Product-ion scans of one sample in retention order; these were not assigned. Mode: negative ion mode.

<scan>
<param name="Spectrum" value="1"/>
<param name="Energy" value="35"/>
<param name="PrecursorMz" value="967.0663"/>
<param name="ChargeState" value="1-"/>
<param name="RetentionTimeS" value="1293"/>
<mass_to_charge>463.2442 614.2256 633.3669 647.8958 782.9142 886.4488 887.3085 904.8298 916.9264 934.8680 948.6721 949.2786</mass_to_charge>
<rel>0.06 0.07 0.08 0.12 0.09 0.42 0.13 0.31 0.11 0.74 1.00 0.09</rel>
</scan>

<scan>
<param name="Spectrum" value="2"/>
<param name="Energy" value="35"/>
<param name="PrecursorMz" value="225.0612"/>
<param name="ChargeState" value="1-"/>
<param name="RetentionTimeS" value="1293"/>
<mass_to_charge>179.0003</mass_to_charge>
<rel>1.00</rel>
</scan>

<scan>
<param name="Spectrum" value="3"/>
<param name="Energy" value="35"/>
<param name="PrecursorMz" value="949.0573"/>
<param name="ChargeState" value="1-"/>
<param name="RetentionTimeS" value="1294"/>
<mass_to_charge>299.0429 884.8710 902.8724 912.8689 930.8067</mass_to_charge>
<rel>0.08 0.04 0.07 0.67 1.00</rel>
</scan>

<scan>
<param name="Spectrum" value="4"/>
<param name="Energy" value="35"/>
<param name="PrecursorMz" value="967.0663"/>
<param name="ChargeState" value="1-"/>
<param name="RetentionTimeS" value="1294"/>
<mass_to_charge>436.8842 462.8915 601.4470 602.6229 633.0335 633.7988 634.5244 771.9584 879.7203 887.7980 905.4153 918.0039 923.8408 930.7903 935.0027 936.0218 940.0587 948.3095 949.3913 950.0964 950.9341 953.3986</mass_to_charge>
<rel>0.05 0.08 0.06 0.05 0.08 0.16 0.09 0.15 0.04 0.05 0.43 0.04 0.28 0.05 0.70 0.09 0.05 0.21 1.00 0.73 0.06 0.12</rel>
</scan>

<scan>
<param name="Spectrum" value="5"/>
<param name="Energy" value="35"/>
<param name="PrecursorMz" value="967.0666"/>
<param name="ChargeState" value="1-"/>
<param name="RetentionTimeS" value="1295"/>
<mass_to_charge>300.9235 614.0169 736.8719 894.6686 904.6509 905.3505 930.7216 934.7327 948.7425</mass_to_charge>
<rel>0.05 0.06 0.09 0.06 0.12 0.06 0.13 0.31 1.00</rel>
</scan>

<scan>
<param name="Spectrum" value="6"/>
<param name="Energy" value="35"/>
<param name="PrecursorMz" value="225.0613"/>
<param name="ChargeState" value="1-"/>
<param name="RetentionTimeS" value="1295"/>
<mass_to_charge>178.9601</mass_to_charge>
<rel>1.00</rel>
</scan>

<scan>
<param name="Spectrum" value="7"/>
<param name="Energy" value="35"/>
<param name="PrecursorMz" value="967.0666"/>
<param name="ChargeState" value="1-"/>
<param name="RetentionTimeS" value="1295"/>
<mass_to_charge>285.9846 300.9196 614.9499 635.0511 644.8146 719.8392 817.2229 855.8458 859.0568 887.8231 890.7383 905.8707 931.5876 935.0300 948.7293 949.7557 950.4362 953.8760 958.4684</mass_to_charge>
<rel>0.05 0.05 0.04 0.06 0.05 0.06 0.04 0.04 0.04 0.04 0.06 0.52 0.18 0.24 0.27 1.00 0.07 0.16 0.06</rel>
</scan>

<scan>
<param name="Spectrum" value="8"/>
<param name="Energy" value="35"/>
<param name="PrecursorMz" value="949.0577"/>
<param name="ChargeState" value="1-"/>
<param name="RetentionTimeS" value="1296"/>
<mass_to_charge>299.0853 902.7887 912.2941 912.9059 930.7511</mass_to_charge>
<rel>0.07 0.08 0.09 0.59 1.00</rel>
</scan>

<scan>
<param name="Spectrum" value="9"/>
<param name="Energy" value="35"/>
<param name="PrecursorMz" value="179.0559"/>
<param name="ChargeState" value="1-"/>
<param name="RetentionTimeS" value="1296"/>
<mass_to_charge>58.9836 71.0654 87.0186 89.0375 101.0006 113.0416 118.9899 125.0480 130.9968 135.0589 143.0866 149.1084 160.9058</mass_to_charge>
<rel>0.05 0.08 0.11 0.79 0.14 0.20 0.47 0.05 0.23 0.04 0.87 0.11 1.00</rel>
</scan>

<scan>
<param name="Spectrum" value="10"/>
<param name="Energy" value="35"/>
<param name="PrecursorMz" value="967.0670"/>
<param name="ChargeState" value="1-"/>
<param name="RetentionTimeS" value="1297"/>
<mass_to_charge>332.2305 386.3407 406.3191 529.1926 546.2308 613.9554 633.3721 635.0849 645.0456 753.1437 779.7561 886.9028 902.6784 904.8817 913.0687 922.9371 930.6744 932.9441 934.9295 948.3660 948.9832</mass_to_charge>
<rel>0.04 0.11 0.05 0.05 0.05 0.14 0.05 0.04 0.06 0.09 0.06 0.40 0.08 0.64 0.07 0.13 0.12 0.04 0.68 0.63 1.00</rel>
</scan>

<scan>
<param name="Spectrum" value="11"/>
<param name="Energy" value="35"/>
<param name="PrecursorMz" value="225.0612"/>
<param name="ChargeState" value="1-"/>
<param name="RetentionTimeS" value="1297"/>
<mass_to_charge>178.4946 179.1067</mass_to_charge>
<rel>0.09 1.00</rel>
</scan>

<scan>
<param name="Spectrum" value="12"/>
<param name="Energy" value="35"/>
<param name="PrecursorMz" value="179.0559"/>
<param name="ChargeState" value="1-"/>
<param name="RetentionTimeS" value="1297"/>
<mass_to_charge>71.0834 87.0513 88.9676 100.9996 113.0938 118.9766 125.0678 130.9463 135.0396 142.9677 148.9282 161.0051</mass_to_charge>
<rel>0.06 0.10 0.64 0.11 0.15 0.43 0.07 0.22 0.07 0.78 0.13 1.00</rel>
</scan>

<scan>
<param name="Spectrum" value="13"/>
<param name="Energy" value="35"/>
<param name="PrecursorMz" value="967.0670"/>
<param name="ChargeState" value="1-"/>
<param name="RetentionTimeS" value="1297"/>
<mass_to_charge>306.3764 424.9642 601.3073 797.8746 887.8082 904.1427 906.1097 934.3533 934.9809 936.0529 948.2834 949.2752 950.1475</mass_to_charge>
<rel>0.26 0.26 0.25 0.11 0.30 0.29 0.81 0.45 0.42 0.19 0.09 1.00 0.67</rel>
</scan>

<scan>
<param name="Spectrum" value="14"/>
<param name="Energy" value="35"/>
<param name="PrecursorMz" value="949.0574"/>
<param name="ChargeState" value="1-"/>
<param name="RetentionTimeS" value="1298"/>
<mass_to_charge>299.0155 902.7878 912.7509 930.7408</mass_to_charge>
<rel>0.09 0.09 0.75 1.00</rel>
</scan>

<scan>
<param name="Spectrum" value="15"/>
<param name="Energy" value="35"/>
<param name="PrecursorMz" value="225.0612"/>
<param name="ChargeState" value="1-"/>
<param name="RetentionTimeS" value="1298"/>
<mass_to_charge>178.9820 207.1117</mass_to_charge>
<rel>1.00 0.05</rel>
</scan>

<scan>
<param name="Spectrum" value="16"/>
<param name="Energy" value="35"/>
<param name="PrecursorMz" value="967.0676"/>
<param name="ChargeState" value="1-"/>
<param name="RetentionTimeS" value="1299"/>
<mass_to_charge>300.8830 635.3793 761.1083 799.2088 806.1923 818.8257 886.7546 904.7405 916.4622 930.4549 934.8893 937.2035 948.8071</mass_to_charge>
<rel>0.32 0.06 0.09 0.10 0.07 0.06 0.05 0.32 0.12 0.10 0.42 0.06 1.00</rel>
</scan>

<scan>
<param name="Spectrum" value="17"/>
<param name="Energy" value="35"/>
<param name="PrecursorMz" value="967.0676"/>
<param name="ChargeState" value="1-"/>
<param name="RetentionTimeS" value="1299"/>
<mass_to_charge>446.2668 482.9326 602.4013 617.0297 721.4673 793.6569 887.8260 905.4184 935.6995 936.4933 942.7085 948.8127 949.6294 950.3098</mass_to_charge>
<rel>0.15 0.15 0.18 0.19 0.20 0.06 0.21 0.45 0.15 0.45 0.16 0.29 1.00 0.15</rel>
</scan>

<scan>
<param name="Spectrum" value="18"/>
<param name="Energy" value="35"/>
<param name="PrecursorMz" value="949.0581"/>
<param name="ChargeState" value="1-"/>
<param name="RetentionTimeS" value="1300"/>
<mass_to_charge>299.0653 902.8431 912.6987 930.7481</mass_to_charge>
<rel>0.10 0.08 0.68 1.00</rel>
</scan>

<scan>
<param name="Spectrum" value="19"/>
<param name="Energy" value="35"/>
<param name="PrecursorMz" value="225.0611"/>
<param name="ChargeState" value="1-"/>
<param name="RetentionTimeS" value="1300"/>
<mass_to_charge>178.9537</mass_to_charge>
<rel>1.00</rel>
</scan>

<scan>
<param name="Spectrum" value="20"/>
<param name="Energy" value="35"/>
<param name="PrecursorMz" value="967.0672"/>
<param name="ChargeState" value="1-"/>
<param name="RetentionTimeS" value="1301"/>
<mass_to_charge>291.2461 443.0505 558.2423 590.9832 600.5674 601.4061 602.0615 614.2587 713.2653 810.9518 887.0156 905.0904 926.6452 930.6989 934.9786 936.5275 948.2842 948.9194</mass_to_charge>
<rel>0.11 0.15 0.13 0.20 0.11 0.26 0.15 0.20 0.15 0.12 0.07 0.11 0.26 0.32 0.65 0.07 0.22 1.00</rel>
</scan>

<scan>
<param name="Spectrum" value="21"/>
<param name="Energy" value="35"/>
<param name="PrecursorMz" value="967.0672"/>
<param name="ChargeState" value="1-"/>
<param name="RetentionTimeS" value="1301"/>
<mass_to_charge>301.0682 426.8611 439.3027 494.2434 515.1816 614.0714 651.4568 710.6703 754.2050 816.4553 884.7961 905.7595 917.6849 931.9113 936.0854 946.8792 949.6212</mass_to_charge>
<rel>0.09 0.16 0.06 0.06 0.11 0.12 0.08 0.11 0.10 0.15 0.11 0.39 0.16 0.21 0.20 0.16 1.00</rel>
</scan>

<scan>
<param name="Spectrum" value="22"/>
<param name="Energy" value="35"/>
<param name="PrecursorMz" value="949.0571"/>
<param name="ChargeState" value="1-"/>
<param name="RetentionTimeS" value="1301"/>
<mass_to_charge>299.1310 902.9824 912.7761 930.2003 930.8914</mass_to_charge>
<rel>0.08 0.08 0.73 0.09 1.00</rel>
</scan>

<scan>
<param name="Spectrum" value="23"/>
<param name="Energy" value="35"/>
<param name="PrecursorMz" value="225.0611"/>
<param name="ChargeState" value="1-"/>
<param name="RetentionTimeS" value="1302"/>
<mass_to_charge>178.9967</mass_to_charge>
<rel>1.00</rel>
</scan>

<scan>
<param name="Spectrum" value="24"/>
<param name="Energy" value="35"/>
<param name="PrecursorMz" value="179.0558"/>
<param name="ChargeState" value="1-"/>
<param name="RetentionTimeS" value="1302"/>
<mass_to_charge>71.0616 87.0291 89.0036 101.0394 113.0587 118.9054 125.1211 131.0246 135.1031 142.9891 149.0842 159.0448 160.9271</mass_to_charge>
<rel>0.10 0.17 0.89 0.13 0.23 0.51 0.07 0.27 0.05 0.93 0.14 0.05 1.00</rel>
</scan>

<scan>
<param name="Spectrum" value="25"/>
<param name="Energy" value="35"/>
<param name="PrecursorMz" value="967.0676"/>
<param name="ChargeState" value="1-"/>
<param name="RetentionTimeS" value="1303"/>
<mass_to_charge>299.2379 301.0468 302.1788 414.0794 465.2864 590.7377 603.5486 628.2641 858.5674 878.7593 886.3220 905.0762 922.8000 929.6525 930.8380 934.8315 948.8329</mass_to_charge>
<rel>0.05 0.24 0.08 0.12 0.06 0.15 0.08 0.08 0.08 0.06 0.09 0.37 0.20 0.13 0.06 0.54 1.00</rel>
</scan>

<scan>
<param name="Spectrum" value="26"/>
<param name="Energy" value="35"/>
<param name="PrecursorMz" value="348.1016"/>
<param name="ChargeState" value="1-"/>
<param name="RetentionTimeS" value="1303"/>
<mass_to_charge>207.0429 304.0645</mass_to_charge>
<rel>1.00 0.85</rel>
</scan>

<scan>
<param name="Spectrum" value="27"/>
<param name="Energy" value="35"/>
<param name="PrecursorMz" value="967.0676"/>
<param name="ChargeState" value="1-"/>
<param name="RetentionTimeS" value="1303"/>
<mass_to_charge>646.9029 648.0895 784.2961 862.0115 875.9323 906.1522 923.6962 934.4863 935.6151 942.1044 948.9333 949.7305</mass_to_charge>
<rel>0.08 0.15 0.06 0.06 0.17 0.27 0.08 0.06 0.14 0.08 0.06 1.00</rel>
</scan>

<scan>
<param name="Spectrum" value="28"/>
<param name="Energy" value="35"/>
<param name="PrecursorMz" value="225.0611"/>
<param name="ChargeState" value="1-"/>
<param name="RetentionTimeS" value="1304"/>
<mass_to_charge>178.9594</mass_to_charge>
<rel>1.00</rel>
</scan>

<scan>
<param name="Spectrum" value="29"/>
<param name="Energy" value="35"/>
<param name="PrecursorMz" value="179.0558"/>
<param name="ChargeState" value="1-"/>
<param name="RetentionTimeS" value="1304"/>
<mass_to_charge>59.0718 71.0060 87.0850 89.0100 100.9745 113.0158 118.9265 125.1329 130.8257 134.9248 143.0730 148.8957 160.9849</mass_to_charge>
<rel>0.05 0.06 0.13 0.94 0.14 0.21 0.46 0.04 0.23 0.04 1.00 0.16 1.00</rel>
</scan>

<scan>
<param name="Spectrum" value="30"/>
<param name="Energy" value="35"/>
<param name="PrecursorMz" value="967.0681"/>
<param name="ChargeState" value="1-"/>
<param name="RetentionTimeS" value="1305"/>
<mass_to_charge>290.8397 300.9835 302.2569 303.1222 493.9941 590.3422 627.0748 635.2082 734.7711 764.7446 876.8730 891.0588 904.8294 922.8485 931.2177 935.0055 948.7741</mass_to_charge>
<rel>0.08 0.08 0.05 0.06 0.08 0.08 0.05 0.05 0.05 0.05 0.16 0.07 0.31 0.09 0.09 0.28 1.00</rel>
</scan>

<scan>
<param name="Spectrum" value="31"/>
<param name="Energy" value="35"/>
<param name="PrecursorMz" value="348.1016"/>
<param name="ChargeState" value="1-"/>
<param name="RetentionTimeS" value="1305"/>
<mass_to_charge>207.0747 304.0457</mass_to_charge>
<rel>1.00 0.80</rel>
</scan>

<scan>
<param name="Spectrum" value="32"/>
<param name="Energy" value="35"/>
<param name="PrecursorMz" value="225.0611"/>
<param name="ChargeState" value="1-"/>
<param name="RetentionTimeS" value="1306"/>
<mass_to_charge>178.9775 207.0530</mass_to_charge>
<rel>1.00 0.04</rel>
</scan>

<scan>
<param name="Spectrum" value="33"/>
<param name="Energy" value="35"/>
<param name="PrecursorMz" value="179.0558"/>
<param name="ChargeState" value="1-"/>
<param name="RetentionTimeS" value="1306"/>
<mass_to_charge>71.0468 87.0173 88.9991 101.0470 106.1284 106.9538 113.0274 117.1542 118.9720 125.1261 130.9116 135.0192 143.0410 148.9925 160.9194</mass_to_charge>
<rel>0.08 0.09 0.73 0.12 0.05 0.10 0.19 0.04 0.38 0.08 0.25 0.10 0.87 0.12 1.00</rel>
</scan>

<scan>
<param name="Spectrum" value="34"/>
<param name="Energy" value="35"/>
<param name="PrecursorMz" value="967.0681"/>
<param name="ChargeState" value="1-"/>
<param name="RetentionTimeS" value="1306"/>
<mass_to_charge>301.0273 313.0912 494.9938 589.2115 799.5148 876.8481 886.6349 904.6534 922.7332 934.3604 935.1818 947.4285 948.8018</mass_to_charge>
<rel>0.11 0.04 0.05 0.07 0.06 0.05 0.06 0.17 0.11 0.13 0.10 0.07 1.00</rel>
</scan>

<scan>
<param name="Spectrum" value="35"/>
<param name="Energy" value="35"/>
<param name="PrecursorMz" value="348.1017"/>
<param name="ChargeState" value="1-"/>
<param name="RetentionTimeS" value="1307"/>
<mass_to_charge>207.0735 304.0514</mass_to_charge>
<rel>1.00 0.84</rel>
</scan>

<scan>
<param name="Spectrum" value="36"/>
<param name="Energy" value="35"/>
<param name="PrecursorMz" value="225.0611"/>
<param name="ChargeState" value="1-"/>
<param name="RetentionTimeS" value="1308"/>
<mass_to_charge>178.9728</mass_to_charge>
<rel>1.00</rel>
</scan>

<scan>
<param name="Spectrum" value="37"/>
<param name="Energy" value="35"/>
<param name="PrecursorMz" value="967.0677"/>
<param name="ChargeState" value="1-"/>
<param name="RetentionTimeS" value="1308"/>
<mass_to_charge>298.9210 301.1463 460.9179 494.2685 526.1324 593.3819 602.4766 615.9220 619.3894 708.9171 798.0668 798.6901 814.8350 861.1350 886.3477 886.9807 904.7256 930.8929 934.5985 948.6479</mass_to_charge>
<rel>0.06 0.24 0.07 0.08 0.10 0.06 0.08 0.04 0.07 0.06 0.11 0.07 0.09 0.19 0.06 0.05 0.35 0.09 0.79 1.00</rel>
</scan>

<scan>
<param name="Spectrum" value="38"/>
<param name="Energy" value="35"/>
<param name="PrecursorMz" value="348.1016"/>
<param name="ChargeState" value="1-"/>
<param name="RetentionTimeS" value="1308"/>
<mass_to_charge>207.0724 304.0400</mass_to_charge>
<rel>1.00 0.81</rel>
</scan>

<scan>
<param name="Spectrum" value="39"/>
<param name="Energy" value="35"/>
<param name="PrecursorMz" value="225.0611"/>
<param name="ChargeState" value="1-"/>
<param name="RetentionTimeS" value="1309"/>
<mass_to_charge>178.9275</mass_to_charge>
<rel>1.00</rel>
</scan>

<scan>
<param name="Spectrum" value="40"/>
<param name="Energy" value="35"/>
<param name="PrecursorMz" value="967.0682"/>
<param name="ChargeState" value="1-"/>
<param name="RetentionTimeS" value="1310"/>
<mass_to_charge>301.8200 304.1472 435.2521 463.4028 531.2574 590.0408 618.8316 778.7141 804.3754 907.4639 920.6455 934.8497 948.9280</mass_to_charge>
<rel>0.38 0.09 0.12 0.09 0.08 0.11 0.10 0.07 0.13 0.10 0.32 0.72 1.00</rel>
</scan>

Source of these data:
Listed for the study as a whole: Jatropha curcas, blank sample
MS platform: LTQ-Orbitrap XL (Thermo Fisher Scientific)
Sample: tissue: fruit; isolate: KDRI2022_SE15_JC0003; organism: Jatropha curcas; dev stage: stage 3
Data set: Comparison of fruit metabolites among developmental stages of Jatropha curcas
